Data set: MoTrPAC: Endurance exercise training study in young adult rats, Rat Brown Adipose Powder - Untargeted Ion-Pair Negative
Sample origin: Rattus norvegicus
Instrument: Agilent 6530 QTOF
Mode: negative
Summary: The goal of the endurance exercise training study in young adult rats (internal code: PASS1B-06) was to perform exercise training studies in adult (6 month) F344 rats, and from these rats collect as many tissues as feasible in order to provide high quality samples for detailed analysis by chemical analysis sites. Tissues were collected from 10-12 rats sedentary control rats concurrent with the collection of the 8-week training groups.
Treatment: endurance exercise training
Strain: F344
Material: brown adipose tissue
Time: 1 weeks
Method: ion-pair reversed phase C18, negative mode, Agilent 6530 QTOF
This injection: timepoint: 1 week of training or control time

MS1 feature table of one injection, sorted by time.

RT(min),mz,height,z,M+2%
7.12,516.955,4.7e3,1,-
7.12,714.166,4.4e3,1,-
7.12,219.978,4.4e3,-,-
7.12,401.044,3.9e3,-,-
7.12,143.992,3.6e3,-,-
7.14,119.947,3.6e3,-,-
7.14,1004.134,2.9e3,-,-
7.16,644.038,1.2e4,-,-
7.16,782.061,1.2e4,-,-
7.16,747.081,1.1e4,-,-
7.16,698.078,9.5e3,-,-
7.16,774.096,8.6e3,1,-
7.16,1086.138,4.8e3,-,-
7.16,856.099,4.1e3,-,-
7.16,906.137,3.6e3,-,-
7.16,178.018,3.2e3,-,-
7.16,418.970,2.8e3,-,-
7.16,832.101,2.7e3,-,-
7.16,730.087,2.5e3,-,-
7.16,491.055,2.5e3,-,-
7.16,577.033,2.4e3,-,-
7.16,962.597,2.4e3,-,-
7.16,718.021,2.3e3,-,-
7.17,612.571,7.6e3,2,-
7.17,892.120,6.6e3,1,-
7.19,408.013,3.1e3,-,-
7.21,99.118,4.5e3,-,-
7.21,60.268,3.1e3,-,-
7.21,60.216,3.0e3,-,-
7.21,60.320,2.5e3,-,-
7.21,673.595,2.3e3,-,-
7.24,1012.630,1.0e4,2,-
7.24,951.606,3.5e3,-,-
7.24,655.996,2.6e3,-,-
7.24,778.042,2.5e3,-,-
7.24,943.622,2.2e3,2,-
7.26,1015.638,8.4e3,2,-
7.26,638.025,7.0e3,1,-
7.26,954.614,5.2e3,2,-
7.26,1064.627,4.5e3,2,-
7.26,673.093,4.4e3,1,-
7.26,922.131,4.3e3,1,-
7.26,603.049,4.2e3,-,-
7.26,578.026,3.7e3,-,-
7.26,700.075,3.5e3,-,-
7.26,820.090,3.4e3,-,-
7.26,1024.119,2.5e3,-,-
7.26,960.591,2.3e3,2,-
7.26,963.098,2.3e3,-,-
7.27,720.054,1.1e4,1,31
7.27,782.060,9.2e3,1,-
7.27,1023.620,4.9e3,-,-
7.27,726.041,4.5e3,-,-
7.27,802.029,3.6e3,-,-
7.27,793.170,3.2e3,-,-
7.27,804.043,3.0e3,-,-
7.27,856.097,2.7e3,-,-
7.27,551.045,2.7e3,-,-
7.27,798.027,2.4e3,-,-
7.29,119.947,3.6e3,-,-
7.29,1108.113,2.6e3,-,-
7.31,692.111,4.6e3,1,-
7.31,1029.116,2.4e3,-,-
7.31,1127.093,2.4e3,1,-
7.31,1105.105,2.4e3,-,-
7.32,385.040,3.7e3,-,-
7.32,1023.100,3.1e3,-,-
7.32,222.952,2.5e3,-,-
7.34,645.097,7.9e3,1,-
7.34,219.979,5.1e3,-,-
7.34,421.970,4.5e3,-,-
7.34,420.018,4.0e3,-,-
7.34,667.078,3.1e3,-,-
7.34,301.981,2.7e3,-,-
7.36,407.023,9.9e3,-,-
7.36,404.048,7.7e3,1,-
7.36,143.992,6.4e3,-,-
7.36,502.015,3.1e3,1,-
7.36,508.031,3.0e3,-,-
7.36,383.984,2.9e3,-,-
7.36,237.952,2.4e3,-,-
7.36,480.033,2.4e3,-,-
7.36,343.970,2.3e3,-,-
7.36,494.059,2.2e3,-,-
7.37,426.029,5.5e3,-,-
7.37,259.023,4.8e3,-,-
7.37,507.975,2.2e3,-,-
7.39,276.943,5.9e3,-,-
7.39,344.027,4.2e3,-,-
7.39,358.948,4.1e3,-,-
7.39,440.963,4.1e3,-,-
7.39,416.982,3.7e3,-,-
7.39,425.974,3.5e3,-,-
7.39,318.976,2.6e3,-,-
7.41,505.001,8.5e3,1,-
7.41,340.997,8.4e3,-,-
7.41,498.984,5.7e3,-,-
7.41,516.957,4.2e3,-,-
7.41,99.927,3.3e3,-,-
7.41,282.959,3.1e3,-,-
7.41,429.014,3.0e3,-,-
7.41,119.948,3.0e3,-,-
7.41,465.988,2.3e3,-,-
7.42,234.977,1.2e4,1,56
7.42,398.983,8.0e3,1,-
7.42,480.987,6.6e3,1,-
7.42,587.002,4.0e3,1,-
7.42,392.967,3.7e3,-,-
7.42,540.973,2.6e3,-,-
7.44,132.925,9.0e3,-,-
7.44,387.027,7.6e3,-,-
7.44,316.980,5.6e3,-,-
7.44,580.986,4.2e3,-,-
7.44,171.988,3.5e3,-,-
7.44,434.954,3.4e3,-,-
7.44,556.971,3.1e3,-,-
7.44,223.021,2.9e3,-,-
7.44,562.984,2.4e3,-,-
7.46,117.930,3.1e3,-,-
7.46,334.979,2.9e3,-,-
7.46,169.013,2.7e3,-,-
7.46,326.999,2.5e3,-,-
7.47,409.000,2.3e3,-,-
7.49,115.997,3.2e3,-,-
7.49,507.002,3.0e3,-,-
7.49,526.977,2.2e3,-,-
7.51,189.008,7.0e3,-,-
7.51,113.023,5.8e3,-,-
7.51,425.001,5.2e3,-,-
7.51,342.997,4.2e3,-,-
7.51,442.975,4.0e3,-,-
7.51,75.010,3.4e3,-,-
7.51,431.013,3.4e3,-,-
7.51,349.012,3.2e3,-,-
7.51,606.988,2.9e3,-,-
7.51,348.970,2.9e3,-,-
7.52,103.004,1.2e4,-,-
7.52,355.004,1.1e4,-,-
7.52,480.995,8.4e3,-,-
7.52,157.012,4.3e3,-,-
7.52,464.995,3.3e3,-,-
7.52,1024.004,3.2e3,-,-
7.52,85.028,3.2e3,-,-
7.52,600.968,2.9e3,-,-
7.52,288.986,2.7e3,-,-
7.52,584.976,2.3e3,-,-
7.52,161.013,2.3e3,-,-
7.52,244.999,2.2e3,-,-
7.54,229.010,1.1e4,-,-
7.54,187.982,6.9e3,-,-
7.54,87.010,5.8e3,-,-
7.54,185.006,3.3e3,-,-
7.54,360.973,2.9e3,-,-
7.54,213.002,2.7e3,-,-
7.54,408.996,2.5e3,-,-
7.54,134.896,2.4e3,-,-
7.54,370.992,2.4e3,-,-
7.56,350.110,1.1e4,1,-
7.56,320.093,6.5e3,-,-
7.56,311.015,6.0e3,-,-
7.56,313.990,3.8e3,-,-
7.56,342.074,2.9e3,-,-
7.56,524.973,2.6e3,-,-
7.57,131.946,2.9e3,-,-
7.57,236.948,2.3e3,-,-
7.59,490.988,3.5e3,-,-
7.61,59.015,1.0e4,-,-
7.61,390.144,3.8e3,-,-
7.61,518.953,2.5e3,-,-
7.62,199.023,4.3e3,-,-
7.62,474.969,3.7e3,-,-
7.62,221.031,3.2e3,-,-
7.62,310.203,2.6e3,-,-
7.62,286.973,2.3e3,-,-
7.64,374.993,7.2e3,-,-
7.64,292.990,4.7e3,-,-
7.64,456.995,4.4e3,-,-
7.64,454.173,3.6e3,-,-
7.66,580.987,4.5e3,-,-
7.66,299.160,2.8e3,-,-
7.67,598.959,3.7e3,-,-
7.67,347.012,3.5e3,-,-
7.67,562.991,2.9e3,-,-
7.69,480.986,7.7e3,-,-
7.69,306.049,4.9e3,-,-
7.69,416.982,4.7e3,1,-
7.69,587.003,4.1e3,1,-
7.69,115.922,4.1e3,-,-
7.69,223.021,3.5e3,-,-
7.69,545.014,3.1e3,-,-
7.69,507.978,2.4e3,-,-
7.69,558.959,2.4e3,-,-
7.69,426.023,2.4e3,-,-
7.69,378.188,2.3e3,-,-
7.69,546.987,2.3e3,1,-
7.69,520.985,2.3e3,-,-
7.69,103.040,2.2e3,-,-
7.71,505.001,1.1e4,1,-
7.71,387.027,9.0e3,-,-
7.71,296.185,6.1e3,1,-
